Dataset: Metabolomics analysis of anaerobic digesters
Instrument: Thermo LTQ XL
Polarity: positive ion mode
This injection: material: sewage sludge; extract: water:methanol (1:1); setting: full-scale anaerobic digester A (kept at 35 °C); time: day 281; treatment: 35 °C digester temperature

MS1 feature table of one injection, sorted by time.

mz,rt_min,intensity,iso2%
136.940,10.29,5.2e4,-
165.107,10.29,2.2e4,-
164.099,10.29,2.0e4,-
571.219,10.29,1.2e4,-
64.015,10.30,3.5e5,-
449.216,10.30,1.0e5,-
246.206,10.30,3.5e4,-
197.058,10.30,2.5e4,-
289.113,10.30,1.9e4,-
164.118,10.30,1.8e4,-
194.117,10.30,1.1e4,-
570.163,10.32,3.8e4,-
277.052,10.32,2.6e4,-
268.082,10.32,1.4e4,-
344.174,10.32,1.3e4,-
165.113,10.33,3.7e5,-
118.088,10.33,1.9e4,-
204.141,10.33,1.9e4,-
176.139,10.35,2.5e5,-
123.091,10.35,1.7e5,-
140.001,10.35,1.0e5,-
326.068,10.35,5.1e4,-
479.276,10.35,2.5e4,-
226.122,10.35,2.1e4,-
305.086,10.35,1.4e4,-
222.151,10.35,1.4e4,-
260.044,10.35,1.3e4,-
246.145,10.35,1.1e4,-
572.158,10.35,1.0e4,-
165.109,10.36,2.9e5,-
219.017,10.36,5.3e4,-
268.097,10.36,5.2e4,-
158.012,10.36,2.0e4,-
256.973,10.36,1.0e4,-
285.973,10.36,7.9e3,-
116.070,10.38,6.2e4,-
192.141,10.38,6.1e4,-
609.175,10.38,5.6e4,-
81.988,10.38,3.5e4,-
378.979,10.38,2.4e4,-
523.302,10.38,2.0e4,-
567.328,10.38,1.5e4,-
98.975,10.38,1.1e4,-
60.044,10.39,4.0e5,-
136.940,10.39,9.1e4,-
164.114,10.39,4.6e4,-
196.952,10.39,3.6e4,-
218.033,10.39,3.3e4,-
286.122,10.39,3.2e4,-
288.117,10.39,3.1e4,-
364.091,10.39,1.6e4,-
384.081,10.39,1.5e4,-
435.250,10.39,1.2e4,-
117.113,10.39,1.2e4,-
125.070,10.39,1.0e4,-
611.354,10.39,8.6e3,-
104.992,10.41,1.2e5,-
181.028,10.41,7.1e4,-
158.996,10.41,5.1e4,-
170.128,10.41,3.4e4,-
178.125,10.41,3.3e4,-
286.129,10.41,1.7e4,-
458.636,10.41,1.3e4,-
138.938,10.41,1.1e4,-
363.005,10.42,3.8e4,-
199.039,10.42,1.9e4,-
324.075,10.42,1.2e4,-
60.044,10.44,3.7e5,-
450.649,10.44,1.9e4,-
266.157,10.44,8.7e3,-
325.049,10.45,3.0e5,6
180.978,10.45,8.0e4,-
222.005,10.45,3.4e4,-
463.302,10.45,3.0e4,-
122.964,10.45,2.6e4,-
297.159,10.45,2.1e4,-
278.955,10.45,1.4e4,-
277.061,10.47,3.9e5,-
546.193,10.47,3.0e4,-
140.068,10.48,2.3e5,-
299.043,10.48,1.4e5,-
593.201,10.48,1.1e5,11
568.176,10.48,7.7e4,-
239.096,10.48,5.2e4,-
239.117,10.48,4.2e4,-
563.147,10.48,3.0e4,-
156.042,10.48,2.4e4,-
366.054,10.48,1.8e4,-
261.101,10.48,1.7e4,-
241.102,10.50,2.8e5,-
239.113,10.50,4.1e4,-
238.998,10.50,1.7e4,-
406.073,10.50,1.5e4,-
347.031,10.51,8.0e4,-
521.167,10.51,4.1e4,-
239.116,10.51,3.5e4,-
381.047,10.51,3.3e4,-
331.080,10.51,3.2e4,-
239.093,10.51,3.2e4,-
369.014,10.51,2.9e4,-
65.012,10.51,1.9e4,-
311.095,10.51,1.3e4,-
499.186,10.52,8.4e4,-
477.203,10.52,6.2e4,-
332.075,10.52,2.2e4,-
707.157,10.52,1.8e4,-
551.355,10.52,1.7e4,-
463.049,10.52,1.7e4,-
300.047,10.52,1.3e4,-
241.110,10.54,4.2e4,-
625.153,10.54,2.8e4,-
391.103,10.54,2.6e4,-
375.250,10.54,1.7e4,-
84.509,10.54,1.2e4,-
53.930,10.54,1.0e4,-
104.987,10.55,7.4e4,-
543.149,10.55,5.1e4,-
146.018,10.57,1.6e5,-
262.084,10.57,2.1e4,-
261.082,10.58,6.6e4,-
286.118,10.58,3.9e4,-
341.028,10.58,2.9e4,-
261.075,10.58,2.0e4,-
261.094,10.60,5.6e4,-
330.062,10.60,1.6e4,-
268.983,10.61,4.1e4,-
693.085,10.61,2.9e4,-
134.018,10.61,1.7e4,-
447.076,10.63,2.3e5,-
529.078,10.63,1.0e5,-
106.996,10.63,4.6e4,-
186.991,10.64,1.6e5,-
611.081,10.64,6.9e4,-
187.032,10.64,3.4e4,-
261.096,10.64,2.8e4,-
186.958,10.64,2.8e4,-
82.026,10.66,9.2e4,-
268.976,10.66,3.0e4,-
186.921,10.66,2.6e4,-
61.310,10.66,2.1e4,-
530.980,10.66,1.9e4,-
495.086,10.66,1.7e4,-
194.677,10.66,1.6e4,-
99.360,10.66,1.4e4,-
146.018,10.67,3.0e5,-
530.082,10.67,3.6e4,-
271.002,10.68,6.4e4,-
186.976,10.68,3.1e4,-
598.013,10.68,3.0e4,-
164.947,10.68,1.7e4,-
269.004,10.70,8.9e4,-
186.973,10.70,2.2e4,-
268.935,10.70,1.8e4,-
120.519,10.71,1.3e4,-
188.999,10.73,6.0e4,-
326.957,10.73,3.4e4,-
82.945,10.73,3.2e4,-
761.019,10.73,3.0e4,-
413.082,10.73,2.2e4,-
595.200,10.73,1.1e4,-
448.978,10.74,4.3e4,-
330.057,10.74,1.3e4,-
309.098,10.76,1.5e5,-
82.026,10.76,1.1e5,-
268.991,10.76,9.6e4,-
186.986,10.76,4.2e4,-
269.012,10.76,3.6e4,-
308.087,10.76,2.6e4,-
93.809,10.76,1.8e4,-
203.973,10.76,1.3e4,-
186.999,10.77,1.4e5,-
80.948,10.77,1.0e5,-
434.007,10.77,6.7e4,-
186.987,10.77,5.8e4,-
66.149,10.77,1.9e4,-
516.010,10.79,5.3e4,-
104.979,10.79,2.7e4,-
490.962,10.79,2.5e4,-
597.009,10.80,1.5e5,-
105.023,10.80,7.7e4,-
269.006,10.80,7.4e4,-
679.014,10.80,6.3e4,-
226.988,10.80,6.1e4,-
408.960,10.80,4.1e4,-
105.007,10.80,3.7e4,-
105.011,10.80,2.1e4,-
530.982,10.80,2.1e4,-
80.948,10.81,9.7e4,-
82.945,10.81,5.7e4,-
186.983,10.81,3.2e4,-
187.069,10.81,3.0e4,-
268.977,10.81,2.8e4,-
186.978,10.81,2.6e4,-
375.251,10.81,1.3e4,-
292.959,10.83,4.6e4,-
186.977,10.83,2.6e4,-
187.008,10.83,2.3e4,-
269.021,10.83,1.9e4,-
410.958,10.83,1.1e4,-
134.018,10.84,1.8e4,-
